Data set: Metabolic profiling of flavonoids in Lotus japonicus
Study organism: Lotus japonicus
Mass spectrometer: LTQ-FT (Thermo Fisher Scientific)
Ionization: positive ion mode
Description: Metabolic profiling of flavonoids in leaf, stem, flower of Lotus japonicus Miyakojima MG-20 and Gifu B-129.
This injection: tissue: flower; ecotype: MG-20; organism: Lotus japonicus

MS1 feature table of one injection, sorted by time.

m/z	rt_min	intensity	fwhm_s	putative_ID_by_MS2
432.1268	23.30	1.1e5	14
411.1975	23.34	2.5e5	14
819.2193	23.34	8.7e4	14
530.1919	23.34	7.9e4	16
249.2060	23.34	4.9e4	20
387.1628	23.38	6.1e4	14
378.0354	23.43	1.0e5	301
723.2042	23.47	8.3e4	17
1124.6411	23.60	7.5e4	77
819.2199	23.66	8.2e4	15
441.2083	23.66	6.7e4	19
446.1636	23.66	4.8e4	23
376.0383	23.72	1.1e5	312
773.2146	23.92	1.3e5	11
249.2060	24.17	5.6e4	47
773.2140	24.31	4.8e5	16	C33H41O21+
795.1959	24.31	1.7e5	16
1101.6967	24.53	3.5e5	2137
1139.6523	24.53	2.7e5	73
810.4155	24.53	2.5e5	662
205.0959	24.53	9.8e4	11	C11H13N2O2+
205.0972	24.59	3.1e5	14	C11H13N2O2+
799.2563	24.59	2.7e5	24
1305.7875	24.59	1.4e5	17
409.1872	24.59	1.3e5	14
453.2961	24.59	1.2e5	18
246.1234	24.59	4.4e4	14
817.2669	24.65	6.3e4	22
766.2672	24.72	1.2e5	17
1007.3150	24.72	8.5e4	11
803.2247	24.72	5.3e4	14
271.1880	24.78	4.6e4	14
784.1504	24.88	4.7e4	15
595.1660	24.92	3.7e5	56
613.1767	24.97	2.8e5	56
617.1480	25.01	9.4e4	48
445.1786	25.01	5.2e4	10
889.3495	25.01	4.7e4	10
635.1586	25.05	6.0e4	48
249.2060	25.09	5.5e4	73
803.2244	25.09	4.7e4	13
376.0382	25.35	1.2e5	61
718.2922	25.48	7.1e4	11
723.2475	25.48	5.0e4	11
271.1880	25.52	4.9e4	42
376.0382	25.74	1.1e5	39
1124.6413	25.74	8.4e4	78
627.1564	26.06	7.8e4	15
1028.3885	26.39	1.2e5	12
789.2096	26.45	1.6e5	15
363.1400	26.51	9.1e4	19
428.3009	26.51	5.9e4	16
786.1665	26.58	2.8e5	15
627.1561	26.58	1.6e5	15
368.0954	26.58	6.0e4	19
876.2562	26.58	4.3e4	22
439.1577	26.78	5.7e4	13
271.1880	26.91	4.8e4	67
786.1662	26.96	1.9e5	13
249.2061	26.96	5.4e4	93
617.1481	27.08	1.0e5	44
741.2242	27.08	6.7e4	10
635.1586	27.12	6.0e4	44
800.1820	27.16	5.8e4	10
271.1880	27.16	4.6e4	22
613.1768	27.21	2.6e5	69
595.1661	27.25	4.0e5	69
1189.3255	27.25	4.4e4	28
675.2037	27.25	4.4e4	28
657.1667	27.29	4.7e4	10
368.0949	27.33	1.8e5	17
614.1801	27.33	8.0e4	59
595.1546	27.33	5.1e4	69
363.1400	27.37	4.3e5	14
346.1135	27.37	4.1e5	17
596.1695	27.37	1.3e5	69
346.1099	27.37	8.2e4	21
594.1672	27.37	6.8e4	12
713.2019	27.37	6.4e4	12
602.1292	27.37	5.7e4	12
834.7198	27.37	5.2e4	12
249.2060	27.43	6.0e4	22
773.2138	27.53	4.2e6	25	C33H41O21+
795.1961	27.53	5.2e5	25
386.6074	27.53	3.7e5	22
449.1082	27.53	2.0e5	22
257.7405	27.53	9.0e4	25
811.1700	27.53	6.1e4	25
387.1052	27.53	5.9e4	25
854.2722	27.53	5.5e4	7
797.2019	27.53	4.8e4	25
1179.2948	27.53	4.5e4	19
271.1881	27.64	5.5e4	49
773.1949	27.68	4.9e5	22
386.6033	27.68	1.8e5	25
796.1995	27.68	1.7e5	25
611.1612	27.68	1.6e5	22
792.1877	27.68	1.5e5	22
257.7372	27.68	7.9e4	22
1178.2918	27.68	5.4e4	19
919.2720	27.68	5.2e4	14
249.2061	27.68	5.0e4	19
257.7388	27.72	7.3e4	25
264.1443	27.84	1.5e5	12
627.1565	27.99	5.5e4	14
249.2060	27.99	5.4e4	16
866.3341	28.11	5.7e5	15
433.1677	28.11	5.1e4	11
406.1645	28.18	8.8e4	43
264.1442	28.18	4.8e4	21
411.1628	28.18	4.4e4	15
902.2567	28.24	1.7e5	17
924.2389	28.24	1.3e5	17
249.2060	28.24	5.6e4	31
376.0383	28.49	1.3e5	139
422.1958	28.49	4.6e4	13
611.1610	28.53	3.4e5	13
633.1429	28.53	6.7e4	13
845.2350	28.57	4.7e5	17
867.2170	28.57	2.2e5	17
376.0383	28.62	1.4e5	117
378.0353	28.62	1.3e5	272
759.1448	28.62	4.9e4	12
880.3496	28.68	1.6e5	14
445.1617	28.68	9.3e4	12
856.2875	28.68	7.0e4	9
423.1799	28.68	5.8e4	12
779.2013	28.77	6.5e5	30
795.1753	28.77	7.4e4	30
389.6010	28.77	5.7e4	21
249.2061	28.77	5.5e4	32
1154.8009	28.80	9.8e4	25
271.1880	28.88	5.4e4	44
973.3097	28.96	1.7e5	14
1154.2994	28.96	7.7e4	25
433.1068	28.96	5.2e4	16
757.2188	29.00	1.1e7	16	C33H41O20+
758.2037	29.00	4.2e5	16
433.1133	29.00	3.9e5	25
595.1664	29.00	3.7e5	14
252.4058	29.00	2.5e5	11
252.4088	29.00	2.2e5	14
919.2727	29.00	8.5e4	11
252.7416	29.00	6.6e4	11
1081.3254	29.00	5.7e4	11
252.7396	29.00	4.9e4	14
378.6098	29.03	1.1e6	14
378.6060	29.03	4.8e5	16
252.4070	29.03	2.6e5	14
379.1080	29.03	1.6e5	16
776.1928	29.07	2.0e5	30
1365.4939	29.07	4.8e4	28
544.2981	29.11	6.5e4	12
271.1880	29.15	5.4e4	42
521.2022	29.19	1.0e5	11
556.2394	29.19	7.8e4	11
561.1947	29.19	4.9e4	13
743.2040	29.29	1.7e5	15
249.2061	29.33	5.1e4	25
365.1557	29.38	8.8e5	17
370.1111	29.38	6.1e5	17
717.2336	29.38	2.3e5	17
348.1291	29.38	1.5e5	13
749.1711	29.38	9.6e4	17
739.2158	29.38	9.6e4	17
386.0850	29.38	8.2e4	17
719.2097	29.38	7.2e4	17
714.2250	29.44	2.5e5	17
365.1525	29.44	1.6e5	27
540.6638	29.44	1.1e5	17
1124.6417	29.44	9.8e4	217
733.1985	29.44	7.6e4	17
770.1722	29.44	6.2e4	20
748.1635	29.44	4.5e4	17
859.2515	29.50	7.6e4	19
886.2617	29.56	6.1e5	18
908.2162	29.56	6.3e4	21
627.1563	29.56	5.7e4	15
443.1314	29.56	5.5e4	21
454.1558	29.56	4.5e4	22
908.2439	29.64	5.2e5	18
249.2060	29.64	5.8e4	19
454.1226	29.64	4.5e4	21
870.2668	29.80	7.5e4	14
521.2023	29.80	4.7e4	17
460.2180	29.84	2.8e5	15
465.1734	29.84	2.5e5	15
271.1880	29.84	5.8e4	56
1352.5106	29.88	5.2e4	11
859.2510	29.93	7.8e4	11
829.2403	29.98	7.9e5	13
851.2222	29.98	2.9e5	13
1289.3415	29.98	1.6e5	28
1289.1983	29.98	1.6e5	25
1289.4844	29.98	1.6e5	29
1289.6274	29.98	1.6e5	25
1289.7707	29.98	1.2e5	25
1289.0551	29.98	1.1e5	25
1289.9135	29.98	8.6e4	21
414.6208	29.98	6.7e4	13
249.2060	29.98	5.7e4	34
433.1133	29.98	5.0e4	13
743.2034	30.03	5.2e4	11
870.3035	30.09	1.2e5	13
735.2114	30.09	9.0e4	10
1128.1742	30.09	7.0e4	24
379.1002	30.09	6.8e4	17
1288.9118	30.09	5.5e4	25
1128.0482	30.09	4.4e4	28
1128.2992	30.16	6.6e4	23
266.2326	30.20	4.9e4	28
1139.6527	30.32	1.0e5	71
370.1711	30.32	6.0e4	15
375.1264	30.32	5.4e4	15
843.2567	30.39	1.5e5	15
865.2386	30.39	1.0e5	15
870.3038	30.51	4.5e4	11
249.2061	30.63	5.7e4	69
961.1886	30.67	1.3e5	19
241.0505	30.67	8.8e4	10
481.1092	30.67	6.3e4	21
319.0449	30.71	1.1e5	13
643.1508	30.71	7.6e4	17
481.0978	30.74	5.8e6	19
240.5490	30.74	6.3e5	19
240.5475	30.78	2.8e5	19
376.0383	30.78	1.8e5	81	C15H17Cl3N3O2+
1220.7089	30.82	4.5e4	21
235.1805	30.82	4.4e4	47
983.1704	30.86	5.7e5	24
503.0799	30.86	1.8e5	55
980.1623	30.86	1.4e5	13
740.1167	30.86	1.4e5	16
1015.1078	30.86	5.8e4	24
491.5860	30.86	4.7e4	24
266.2325	30.86	4.6e4	16
727.2084	30.97	4.1e5	12
595.1661	30.97	8.6e4	9
866.3342	30.97	6.3e4	12
1229.2808	30.97	5.6e4	12
865.2377	31.01	6.1e4	9
271.1880	31.01	5.8e4	25
843.2557	31.05	1.3e5	12
984.1739	31.13	2.5e5	23
980.6638	31.13	1.0e5	20
983.1393	31.13	5.6e4	23
1015.1076	31.13	5.4e4	23
240.5490	31.16	5.7e5	16
319.0444	31.16	7.9e4	9
961.1886	31.16	4.9e4	18
481.0978	31.20	5.5e6	18
240.5475	31.20	2.3e5	20
319.0450	31.20	8.8e4	20
643.1509	31.20	4.5e4	13
983.1705	31.28	5.3e5	23
980.1621	31.28	1.2e5	20
740.1168	31.28	9.8e4	23
1220.2071	31.28	5.1e4	18
491.5859	31.28	4.7e4	20
235.1805	31.28	4.6e4	21
985.1766	31.31	8.0e4	23
611.1610	31.39	8.3e5	14
1113.2338	31.39	9.2e4	12
704.2812	31.39	8.4e4	12
924.2775	31.43	7.0e4	12
305.5809	31.43	6.5e4	12
1243.2964	31.43	6.2e4	9
271.1880	31.43	6.1e4	37
249.2060	31.43	5.7e4	21
843.2559	31.47	1.9e5	14
865.2380	31.47	7.2e4	12
266.2326	31.51	4.7e4	30
480.1689	31.59	2.8e5	12
249.2061	31.59	5.7e4	56
727.2084	31.67	3.1e5	12
749.1907	31.67	4.7e4	10
611.1610	31.79	2.3e6	14	C27H31O16+
1243.2966	31.79	2.9e5	14
305.5807	31.79	1.9e5	14
305.5782	31.79	9.2e4	14
1221.3150	31.79	6.7e4	14
935.2114	31.79	5.9e4	11
633.1430	31.82	1.9e5	21
630.1348	31.82	5.2e4	11
657.1665	31.86	2.1e5	19
679.1485	31.90	4.8e4	19
799.2295	31.94	1.2e5	12
419.2502	31.94	6.0e4	12
821.2114	31.94	4.8e4	14
271.1880	31.98	6.2e4	21
1124.6430	32.10	9.6e4	51
757.2196	32.17	6.2e4	16
422.2024	32.23	4.4e4	14
480.1689	32.29	2.1e5	16
376.0382	32.29	1.3e5	42
829.2404	32.29	1.2e5	16
271.1880	32.29	6.6e4	19
266.2327	32.29	4.4e4	63
487.0849	32.52	1.7e5	17
1073.3766	32.52	7.2e4	17
466.0984	32.52	5.6e4	10
465.1030	32.56	2.0e6	17
232.5515	32.56	1.7e5	11
666.2330	32.56	1.1e5	15
716.1245	32.56	8.6e4	11
948.1721	32.56	6.8e4	11
983.1178	32.56	5.7e4	11
1111.2546	32.56	5.2e4	11
951.1504	32.56	5.2e4	11
463.1237	32.56	5.0e4	17
951.1807	32.60	4.9e5	15
630.2444	32.60	4.1e5	11
1089.2721	32.60	1.7e5	11
716.2699	32.68	4.8e4	12
376.0382	32.71	1.4e5	16
937.1653	32.71	5.4e4	9
451.0805	32.75	7.4e4	12
451.0874	32.79	5.4e5	14
1099.2183	32.79	6.1e4	12
209.0531	32.79	4.8e4	14
665.1120	32.79	4.4e4	19
627.1560	32.83	2.6e6	16
313.5783	32.83	2.2e5	16
1275.2870	32.83	2.0e5	16
313.5756	32.83	1.0e5	16
303.0500	32.83	8.4e4	16
646.1297	32.83	4.7e4	16
871.1695	32.83	4.6e4	14
649.1380	32.87	2.9e5	19
1253.3049	32.87	1.2e5	14
1235.4297	32.87	6.0e4	16
249.2060	32.87	5.6e4	19
1243.2970	32.99	5.9e4	9
655.1874	32.99	5.4e4	9
581.1505	33.03	5.2e5	14
445.1344	33.03	6.1e4	14
595.1660	33.07	2.6e6	14	C27H31O15+
297.5833	33.07	2.2e5	14
680.2489	33.07	2.1e5	14
297.5809	33.07	1.0e5	14
1197.2913	33.07	9.6e4	14
249.2061	33.07	5.9e4	54
614.1397	33.07	4.4e4	14
1211.3070	33.10	2.8e5	14
617.1481	33.10	2.3e5	16
1124.6427	33.10	8.2e4	37
271.1881	33.10	6.1e4	55
911.2196	33.10	5.5e4	9
697.1616	33.14	5.8e4	14
644.2600	33.18	2.1e5	14
676.3391	33.22	4.5e4	15
681.2944	33.26	5.6e4	12
266.2326	33.30	4.4e4	57
376.0382	33.45	1.3e5	17
680.2490	33.45	7.1e4	12
271.1880	33.45	6.7e4	40
487.0849	33.55	1.4e5	17
948.1721	33.55	7.0e4	9
466.0997	33.55	5.0e4	12
465.1030	33.59	1.6e6	15
951.1808	33.59	3.6e5	15
232.5515	33.59	1.3e5	15
716.1245	33.59	7.9e4	9
983.1178	33.59	5.1e4	12
1127.2496	33.67	5.0e4	9
663.1537	33.70	1.6e5	14
1081.2442	33.74	7.0e4	7
595.1659	33.86	6.7e6	14	C27H31O15+
641.1717	33.86	7.1e5	25
297.5832	33.86	6.7e5	14
297.5807	33.86	3.0e5	14
376.0383	33.86	1.5e5	44
433.1132	33.86	7.8e4	18
298.0828	33.86	7.1e4	14
1211.2574	33.86	5.5e4	16
757.2193	33.86	5.5e4	11
320.5863	33.86	5.4e4	25
1257.3127	33.86	4.8e4	16
1208.2983	33.89	4.4e4	16
1211.3070	33.93	4.3e5	20
911.2193	33.93	9.7e4	16
813.2453	33.97	1.4e5	14
617.1481	34.01	2.4e5	23
266.2326	34.17	4.8e4	23
843.2558	34.21	9.0e4	21
625.1768	34.25	2.3e5	14
271.1880	34.25	6.5e4	26
595.1660	34.29	3.5e6	14	C27H31O15+
297.5833	34.29	3.2e5	14
1211.3070	34.29	2.1e5	16
741.2243	34.29	2.0e5	12
449.1081	34.29	1.8e5	14
297.5808	34.29	1.4e5	14
1189.3254	34.29	1.1e5	14
911.2194	34.29	9.6e4	12
249.2061	34.36	5.9e4	61
634.6531	34.36	4.8e4	14
510.2185	34.40	5.8e4	12
493.1919	34.40	4.8e4	12
271.1880	34.44	6.5e4	18
